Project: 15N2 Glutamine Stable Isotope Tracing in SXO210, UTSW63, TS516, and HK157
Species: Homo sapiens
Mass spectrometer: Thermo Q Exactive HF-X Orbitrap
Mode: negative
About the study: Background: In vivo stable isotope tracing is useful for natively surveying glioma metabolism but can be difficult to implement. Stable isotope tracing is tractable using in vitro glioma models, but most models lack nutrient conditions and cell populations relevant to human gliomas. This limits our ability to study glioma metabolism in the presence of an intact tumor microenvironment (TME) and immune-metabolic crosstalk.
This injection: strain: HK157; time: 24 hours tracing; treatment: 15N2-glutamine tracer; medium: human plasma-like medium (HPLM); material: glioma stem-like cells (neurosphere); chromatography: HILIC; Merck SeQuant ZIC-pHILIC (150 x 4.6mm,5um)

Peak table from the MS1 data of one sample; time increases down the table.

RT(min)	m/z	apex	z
8.47	175.061	4.4e4	-
8.49	291.083	2.7e5	-
8.49	262.955	1.1e5	-
8.49	280.104	7.8e4	-
8.49	229.083	7.5e4	-
8.49	366.014	5.1e4	-
8.49	180.952	4.6e4	-
8.49	316.879	4.4e4	-
8.51	164.011	7.2e5	2
8.51	351.012	6.0e5	1
8.51	218.067	3.6e5	-
8.51	366.986	2.8e5	1
8.51	448.989	1.1e5	-
8.51	433.015	1.1e5	-
8.51	173.045	1.0e5	-
8.51	246.981	8.6e4	-
8.51	257.925	7.6e4	-
8.51	333.023	7.2e4	-
8.51	220.887	5.5e4	-
8.51	278.929	4.7e4	-
8.51	155.947	4.4e4	-
8.51	238.910	4.4e4	-
8.51	204.913	4.1e4	-
8.53	210.931	4.3e5	-
8.53	258.921	2.9e5	-
8.53	232.924	2.6e5	-
8.53	116.972	2.3e5	-
8.53	128.010	1.6e5	-
8.53	215.067	1.5e5	-
8.53	336.898	1.5e5	1
8.53	232.979	1.3e5	-
8.53	173.957	1.3e5	-
8.53	346.993	1.2e5	-
8.53	220.944	1.2e5	-
8.53	340.924	1.1e5	-
8.53	204.970	9.5e4	-
8.53	209.934	9.0e4	-
8.53	168.986	8.2e4	-
8.53	132.923	7.1e4	-
8.53	276.931	6.7e4	-
8.53	236.918	5.3e4	-
8.53	350.040	5.2e4	-
8.53	272.883	5.1e4	-
8.53	250.947	4.9e4	-
8.53	288.909	4.9e4	-
8.53	233.924	4.7e4	-
8.53	254.961	4.5e4	-
8.53	380.905	4.5e4	-
8.53	335.902	4.2e4	-
8.55	154.947	3.7e5	-
8.55	313.053	1.9e5	-
8.55	181.009	1.6e5	-
8.55	286.912	1.2e5	-
8.55	235.953	1.1e5	-
8.55	198.954	8.9e4	-
8.55	134.046	8.8e4	-
8.55	174.954	8.0e4	-
8.55	308.098	7.7e4	-
8.55	118.969	7.5e4	-
8.55	94.925	6.3e4	-
8.55	384.985	5.3e4	-
8.55	259.920	4.5e4	-
8.55	356.898	4.3e4	-
8.57	344.005	5.9e4	-
8.57	384.957	5.0e4	-
8.59	188.105	8.4e4	-
8.59	403.911	4.4e4	-
8.61	179.056	5.5e5	-
8.61	231.062	2.6e5	-
8.61	170.046	1.7e5	-
8.61	161.994	1.0e5	-
8.61	317.929	8.2e4	-
8.61	492.031	8.1e4	-
8.61	321.963	7.5e4	-
8.61	309.170	4.7e4	-
8.63	318.986	5.4e5	-
8.63	258.038	5.1e5	-
8.63	144.066	3.3e5	-
8.63	217.083	2.3e5	-
8.63	481.987	2.2e5	-
8.63	145.050	2.0e5	-
8.63	444.032	1.2e5	-
8.63	199.967	1.2e5	-
8.63	375.152	1.1e5	-
8.63	470.049	1.0e5	-
8.63	241.960	9.2e4	-
8.63	142.016	9.0e4	-
8.63	260.088	9.0e4	-
8.63	247.093	8.1e4	-
8.63	261.996	6.4e4	-
8.63	376.945	5.4e4	-
8.63	466.953	5.1e4	-
8.63	485.988	4.4e4	-
8.63	460.006	4.4e4	-
8.63	224.989	4.3e4	-
8.63	167.023	4.2e4	-
8.63	351.057	4.2e4	-
8.63	311.000	4.2e4	-
8.65	217.989	7.0e5	-
8.65	281.031	7.0e5	-
